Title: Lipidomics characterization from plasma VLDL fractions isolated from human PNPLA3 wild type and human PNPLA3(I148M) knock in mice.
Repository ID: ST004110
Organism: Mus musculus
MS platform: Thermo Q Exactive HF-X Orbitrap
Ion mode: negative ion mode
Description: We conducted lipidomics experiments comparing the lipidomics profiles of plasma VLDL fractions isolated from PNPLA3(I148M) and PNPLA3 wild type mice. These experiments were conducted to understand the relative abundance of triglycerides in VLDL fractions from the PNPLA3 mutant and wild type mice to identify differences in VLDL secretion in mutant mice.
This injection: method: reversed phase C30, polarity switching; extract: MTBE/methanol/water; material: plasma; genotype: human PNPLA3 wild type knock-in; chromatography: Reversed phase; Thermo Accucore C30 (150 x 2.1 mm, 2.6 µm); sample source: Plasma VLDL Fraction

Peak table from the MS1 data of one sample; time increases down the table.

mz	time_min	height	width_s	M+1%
236.9298	9.70	1.1e5	59	-
250.9806	9.70	9.8e4	25	-
362.8759	9.70	9.0e4	8	-
688.9580	9.70	6.2e4	12	-
838.9489	9.73	8.7e4	26	-
492.8561	9.73	5.7e4	6	-
242.1766	9.75	8.5e4	60	-
534.9323	9.76	5.3e4	7	-
372.1142	9.78	8.8e4	27	-
372.1275	9.78	8.4e4	42	-
472.9362	9.78	7.1e4	20	-
249.9636	9.82	8.3e4	7	-
267.0680	9.84	6.9e4	7	-
239.0672	9.84	6.4e4	11	-
299.0982	9.85	6.2e4	8	-
245.9891	9.87	7.3e4	9	-
602.8536	9.87	7.0e4	14	-
353.9550	9.90	8.6e4	27	-
357.1160	9.90	8.2e4	32	-
253.1449	9.90	7.2e4	13	-
514.9214	9.90	6.2e4	20	-
540.9235	9.90	5.5e4	11	-
248.9371	9.91	1.6e5	16	-
346.9976	9.92	8.0e4	12	-
582.8824	9.92	7.7e4	12	-
304.9144	9.92	6.7e4	16	-
218.0781	9.94	5.5e4	5	-
735.5827	9.95	7.1e4	18	-
588.8358	9.95	5.8e4	8	-
280.0900	9.97	6.2e4	10	-
330.1121	9.98	7.6e4	14	-
393.9435	9.98	5.6e4	12	-
552.9427	10.00	7.9e4	27	-
367.1352	10.00	7.1e4	11	-
542.8535	10.00	5.9e4	12	-
262.9897	10.04	9.2e4	49	-
248.8269	10.04	8.8e4	6	-
582.9086	10.06	7.9e4	26	-
212.9107	10.07	2.1e5	10	-
540.8578	10.07	1.0e5	77	-
458.8951	10.09	6.1e4	17	-
304.9144	10.10	5.8e4	12	-
640.8104	10.12	8.1e4	26	-
267.0681	10.12	6.5e4	10	-
610.8424	10.13	8.3e4	11	-
362.8761	10.13	6.2e4	8	-
256.9557	10.15	8.0e4	9	-
225.0000	10.16	1.1e5	17	-
702.5882	10.17	1.6e5	27	-
346.9978	10.17	1.1e5	19	-
769.5727	10.17	1.0e5	38	-
292.0903	10.17	5.6e4	7	-
248.8293	10.19	9.3e4	10	-
568.8928	10.20	7.9e4	11	-
301.5245	10.20	5.0e4	5	-
652.8288	10.23	6.8e4	23	-
294.9539	10.25	8.6e4	9	-
582.8819	10.25	7.7e4	12	-
443.1510	10.25	7.5e4	12	-
353.9549	10.25	7.3e4	15	-
472.9358	10.26	8.0e4	13	-
219.0984	10.26	6.8e4	18	-
343.1242	10.28	8.6e4	19	-
224.9935	10.28	7.2e4	6	-
466.9445	10.28	6.6e4	13	-
492.8567	10.28	5.8e4	5	-
253.1450	10.29	6.1e4	10	-
367.1351	10.29	5.9e4	10	-
244.1139	10.31	7.8e4	45	-
500.9065	10.32	6.5e4	19	-
212.9649	10.32	6.4e4	11	-
376.0679	10.32	6.2e4	15	-
224.9963	10.34	1.3e5	31	-
540.8578	10.34	9.3e4	32	-
610.8425	10.34	6.1e4	11	-
415.9255	10.35	6.0e4	8	-
248.8268	10.37	8.6e4	14	-
514.9216	10.37	6.1e4	6	-
250.1607	10.38	7.9e4	28	-
250.9806	10.40	7.9e4	16	-
362.8763	10.40	6.2e4	4	-
325.1845	10.43	8.0e4	30	-
642.8074	10.43	7.0e4	25	-
330.1120	10.43	6.6e4	19	-
201.0989	10.44	9.7e4	59	-
369.1033	10.44	8.1e4	15	-
230.0415	10.44	7.2e4	28	-
301.5260	10.44	5.6e4	13	-
267.0680	10.46	9.1e4	77	-
249.2142	10.46	9.0e4	14	-
458.8945	10.46	5.9e4	10	-
624.8599	10.47	8.6e4	21	-
550.8810	10.47	8.4e4	11	-
658.8197	10.48	7.0e4	10	-
249.0234	10.51	1.6e5	89	-
231.0485	10.51	6.5e4	9	-
237.0757	10.53	7.2e4	14	-
640.8100	10.56	6.5e4	4	-
367.1352	10.57	7.1e4	13	-
372.1275	10.57	6.6e4	12	-
403.0934	10.57	6.6e4	29	-
285.9095	10.57	5.2e4	9	-
202.9179	10.59	5.5e4	10	-
482.9578	10.60	8.7e4	13	-
582.8825	10.60	6.0e4	11	-
239.0672	10.62	7.0e4	8	-
756.9463	10.62	6.6e4	5	-
244.1140	10.63	8.9e4	11	-
357.0645	10.63	5.8e4	14	-
249.9639	10.65	7.5e4	16	-
330.1120	10.65	6.9e4	12	-
610.8436	10.65	5.8e4	10	-
280.0901	10.69	9.3e4	10	-
616.8699	10.69	6.3e4	13	-
357.1167	10.71	8.5e4	36	-
640.8107	10.71	7.1e4	8	-
369.1032	10.72	7.4e4	9	-
652.8289	10.75	1.1e5	31	-
550.8807	10.75	8.8e4	13	-
367.1354	10.75	8.5e4	15	-
542.8542	10.75	5.6e4	7	-
727.6010	10.76	7.9e4	27	-
439.4159	10.76	6.9e4	16	-
239.0671	10.76	5.4e4	7	-
500.9071	10.76	5.4e4	8	-
325.1845	10.78	7.8e4	6	-
219.0985	10.78	5.0e4	5	-
249.2148	10.79	1.2e5	9	-
247.7943	10.79	1.0e5	79	-
250.1612	10.79	8.9e4	4	-
262.9896	10.79	8.8e4	17	-
237.0757	10.82	8.6e4	7	-
343.1243	10.84	7.6e4	11	-
330.1120	10.84	7.1e4	21	-
355.0877	10.84	6.2e4	14	-
735.5821	10.85	6.1e4	4	-
280.0900	10.87	7.0e4	7	-
514.8938	10.88	1.2e5	36	-
624.8597	10.88	6.2e4	18	-
372.1274	10.88	5.7e4	11	-
224.9957	10.90	1.5e5	57	-
250.9807	10.90	8.5e4	32	-
353.9548	10.90	8.1e4	46	-
845.5894	10.90	7.9e4	6	-
688.9575	10.90	6.7e4	6	-
299.0980	10.91	8.8e4	79	-
769.5729	10.91	6.0e4	8	-
362.9418	10.91	5.9e4	16	-
248.9372	10.93	1.5e5	11	-
208.0726	10.94	9.4e4	97	-
249.9628	10.94	8.6e4	14	-
756.9446	10.96	6.0e4	4	-
456.8979	10.96	5.8e4	7	-
376.0678	10.97	7.9e4	6	-
484.9548	10.99	8.6e4	11	-
243.0604	10.99	7.5e4	17	-
534.9315	10.99	6.3e4	16	-
814.6022	10.99	6.0e4	13	-
540.9241	10.99	5.9e4	10	-
253.1449	11.00	5.6e4	18	-
236.9298	11.02	1.2e5	23	-
256.9556	11.02	7.0e4	18	-
249.1178	11.03	9.2e4	19	-
838.9488	11.03	9.1e4	119	-
552.9430	11.03	7.6e4	18	-
500.9067	11.03	6.2e4	4	-
346.9975	11.05	7.2e4	16	-
536.8640	11.06	1.1e5	18	-
550.9451	11.06	1.0e5	11	-
262.9897	11.06	8.7e4	24	-
230.0415	11.06	7.3e4	26	-
482.9577	11.07	7.8e4	29	-
304.9144	11.07	6.5e4	13	-
658.8194	11.07	5.8e4	8	-
735.5828	11.07	5.4e4	11	-
484.9552	11.09	8.7e4	17	-
248.8260	11.09	8.0e4	11	-
362.9416	11.09	7.6e4	6	-
550.8804	11.09	6.9e4	19	-
357.0641	11.12	6.4e4	6	-
314.9093	11.13	1.0e5	29	-
250.1608	11.15	9.0e4	18	-
652.8293	11.18	1.1e5	12	-
249.2143	11.18	8.0e4	11	-
325.1844	11.21	7.9e4	28	-
362.8761	11.22	8.0e4	4	-
582.9090	11.22	7.8e4	25	-
248.9369	11.24	1.5e5	11	-
245.9890	11.24	8.3e4	10	-
362.9414	11.25	7.3e4	5	-
249.9637	11.30	9.9e4	7	-
330.1121	11.30	8.3e4	6	-
550.8810	11.31	7.9e4	19	-
590.8992	11.31	6.4e4	11	-
640.8096	11.31	5.4e4	6	-
224.9977	11.32	1.2e5	21	-
726.6467	11.32	6.9e4	16	-
287.0696	11.32	6.7e4	10	-
642.8077	11.34	1.0e5	18	-
540.8571	11.34	6.9e4	5	-
582.8820	11.35	8.3e4	14	-
237.0757	11.35	7.4e4	36	-
250.9805	11.35	6.6e4	9	-
507.2071	11.35	6.5e4	13	-
550.9452	11.37	8.7e4	12	-
652.8297	11.37	6.1e4	4	-
212.9649	11.38	6.2e4	13	-
756.9451	11.40	7.0e4	16	-
249.9637	11.41	1.0e5	6	-
482.9576	11.41	7.9e4	21	-
466.9445	11.41	5.8e4	19	-
367.1351	11.44	6.7e4	28	-
249.0234	11.46	1.7e5	12	-
287.0989	11.46	5.5e4	8	-
552.9432	11.47	7.7e4	8	-
484.9551	11.47	7.5e4	12	-
384.9486	11.49	8.3e4	170	-
224.9957	11.50	1.3e5	22	-
353.9550	11.52	9.7e4	41	-
362.9415	11.52	7.6e4	13	-
304.9145	11.52	7.4e4	9	-
236.9298	11.53	1.1e5	27	-
330.1120	11.55	8.4e4	9	-
249.1163	11.55	8.3e4	6	-
245.9890	11.56	8.0e4	19	-
219.0984	11.56	6.1e4	6	-
582.8822	11.59	1.1e5	12	-
253.1450	11.59	6.8e4	12	-
262.9897	11.60	9.5e4	53	-
472.9362	11.62	7.5e4	9	-
446.9063	11.63	1.4e5	17	-
500.9066	11.65	6.9e4	25	-
249.9633	11.66	8.8e4	12	-
455.4115	11.66	6.5e4	13	-
249.1201	11.68	8.5e4	36	-
248.8282	11.69	1.1e5	34	-
247.7945	11.69	9.7e4	43	-
624.8597	11.69	8.2e4	50	-
814.6011	11.69	6.7e4	9	-
582.9091	11.72	8.9e4	34	-
482.9579	11.72	7.8e4	11	-
231.0486	11.72	5.7e4	8	-
362.8759	11.75	8.6e4	10	-
840.9463	11.75	6.3e4	14	-
249.2141	11.77	1.4e5	15	-
248.7296	11.77	1.4e5	18	-
357.1164	11.77	8.4e4	21	-
230.0415	11.77	6.7e4	9	-
209.1542	11.77	5.3e4	19	-
367.1354	11.78	6.9e4	5	-
735.5825	11.78	6.8e4	15	-
372.1273	11.78	6.8e4	9	-
311.1693	11.81	7.8e4	27	-
534.9322	11.81	5.5e4	4	-
658.8206	11.81	5.3e4	9	-
346.9973	11.81	5.0e4	11	-
403.0933	11.83	6.3e4	11	-
640.8106	11.86	8.1e4	21	-
814.6021	11.86	6.8e4	10	-
467.9485	11.86	6.7e4	7	-
483.4431	11.86	5.5e4	11	-
249.9639	11.87	1.1e5	13	-
616.8701	11.87	8.1e4	21	-
397.3691	11.87	7.9e4	22	-
212.9649	11.87	7.3e4	9	-
300.0814	11.87	6.8e4	11	-
249.1166	11.89	8.3e4	12	-
411.3852	11.89	6.1e4	10	-
224.9916	11.90	1.3e5	22	-
369.1030	11.91	8.0e4	14	-
552.9419	11.91	6.1e4	6	-
301.5256	11.91	5.4e4	7	-
584.9064	11.93	1.9e5	30	-
200.9191	11.93	5.5e4	28	-
701.5861	11.94	8.6e4	10	-
828.5647	11.97	2.1e5	7	59
747.6136	11.97	1.9e5	35	-
812.6291	11.97	9.2e4	26	-
249.1152	11.97	6.7e4	11	-
634.8825	11.97	6.6e4	7	-
314.9094	11.99	7.1e4	25	-
843.5938	11.99	6.5e4	8	-
455.1523	11.99	6.1e4	7	-
582.8823	11.99	5.3e4	18	-
249.9636	12.00	1.1e5	9	-
542.8553	12.00	5.2e4	10	-
249.2143	12.02	8.8e4	11	-
294.9539	12.02	7.6e4	8	-
552.9430	12.03	8.5e4	10	-
840.9469	12.03	7.4e4	14	-
317.0968	12.03	6.3e4	17	-
242.1766	12.05	9.1e4	107	-
756.9462	12.05	6.4e4	4	-
642.8078	12.05	6.3e4	13	-
393.9435	12.05	6.0e4	5	-
219.0984	12.06	6.8e4	20	-
355.0873	12.06	6.1e4	11	-
249.9637	12.08	1.2e5	9	-
748.5701	12.08	9.6e4	7	-
652.8292	12.08	9.0e4	33	-
212.9651	12.08	6.2e4	11	-
287.0987	12.08	5.4e4	9	-
621.8680	12.09	5.2e4	7	-
245.9891	12.10	6.2e4	3	-
632.8830	12.10	5.3e4	6	-
747.5680	12.12	1.8e5	10	-
735.5825	12.12	5.0e4	11	-
243.0606	12.13	8.5e4	58	-
311.1695	12.13	7.4e4	16	-
550.9454	12.13	7.2e4	33	-
362.9415	12.13	6.9e4	12	-
799.6108	12.15	1.6e5	18	-
230.0415	12.15	7.4e4	18	-
455.4116	12.16	1.1e5	23	-
411.3853	12.16	1.1e5	20	-
262.0752	12.18	1.8e5	13	-
568.8917	12.18	1.8e5	19	-
534.9306	12.18	1.3e5	19	-
526.8171	12.18	1.2e5	12	-
474.9331	12.18	1.1e5	11	-
602.8531	12.18	1.1e5	31	-
701.5857	12.18	1.0e5	27	-
483.9613	12.18	9.9e4	12	-
488.9490	12.18	9.2e4	11	-
294.1795	12.18	8.9e4	18	-
727.6017	12.18	8.9e4	11	-
470.9137	12.19	2.1e5	12	-
504.8757	12.19	1.9e5	13	-
570.8259	12.19	1.4e5	11	-
454.9010	12.19	1.4e5	11	-
496.8507	12.19	1.2e5	11	-
422.9369	12.19	1.1e5	10	-
524.8203	12.19	1.0e5	11	-
622.7970	12.19	1.0e5	10	-
544.8520	12.19	1.0e5	9	-
358.0860	12.19	9.7e4	19	-
229.0374	12.19	9.0e4	7	-
473.9404	12.19	7.2e4	11	-
528.9380	12.19	6.8e4	5	-
488.8624	12.21	8.1e4	12	-
499.4365	12.21	7.6e4	13	-
236.1058	12.21	7.3e4	14	-
506.8721	12.22	2.2e5	13	-
566.8930	12.22	2.1e5	12	-
574.8200	12.22	1.9e5	12	-
503.9072	12.22	1.8e5	11	-
532.9321	12.22	1.7e5	12	-
248.7299	12.22	1.4e5	41	-
397.3691	12.22	1.1e5	16	-
600.8543	12.22	1.1e5	11	-
468.9166	12.22	9.1e4	11	-
496.9737	12.22	8.8e4	15	-
290.1196	12.22	8.2e4	13	-
436.9788	12.22	7.9e4	11	-
448.9969	12.22	7.3e4	5	-
699.6194	12.22	6.9e4	15	-
407.1694	12.22	6.6e4	7	-
467.9487	12.22	6.5e4	12	-
430.0705	12.22	5.6e4	9	-
540.8336	12.24	1.8e5	11	-
505.9038	12.24	1.7e5	14	-
413.0909	12.24	1.3e5	9	-
722.6189	12.24	1.3e5	11	-
688.9585	12.24	1.3e5	21	-
458.9561	12.24	1.2e5	6	-
528.8145	12.24	1.2e5	11	-
342.0534	12.24	1.1e5	13	-
253.1448	12.24	1.1e5	21	-
521.9166	12.24	1.1e5	13	-
436.9523	12.24	9.8e4	8	-
582.8445	12.24	9.6e4	11	-
844.9491	12.24	9.6e4	15	-
587.8425	12.24	8.8e4	5	-
353.9551	12.24	7.6e4	8	-
535.9349	12.24	7.5e4	6	-
468.9214	12.24	6.3e4	10	-
459.8979	12.24	5.7e4	7	-
460.8921	12.25	2.1e5	11	-
208.0725	12.25	1.4e5	23	-
770.9619	12.25	1.4e5	16	-
474.9079	12.25	1.3e5	11	-
443.1517	12.25	1.1e5	20	-
542.8308	12.25	1.1e5	11	-
455.1518	12.25	8.9e4	30	-
278.1111	12.25	8.6e4	9	-
462.8895	12.25	8.1e4	12	-
530.9353	12.27	1.6e5	11	-
538.8376	12.27	1.1e5	10	-
510.8659	12.27	1.1e5	12	-
510.8913	12.27	1.0e5	11	-
483.4431	12.27	1.0e5	17	-
543.0278	12.27	9.8e4	7	-
918.6160	12.27	9.6e4	9	-
598.8576	12.27	8.9e4	7	-
414.1248	12.27	8.7e4	54	-
209.1543	12.27	7.7e4	14	-
438.9493	12.27	6.6e4	12	-
328.9042	12.27	6.4e4	7	-
534.8672	12.28	2.1e5	12	-
508.8695	12.28	1.9e5	12	-
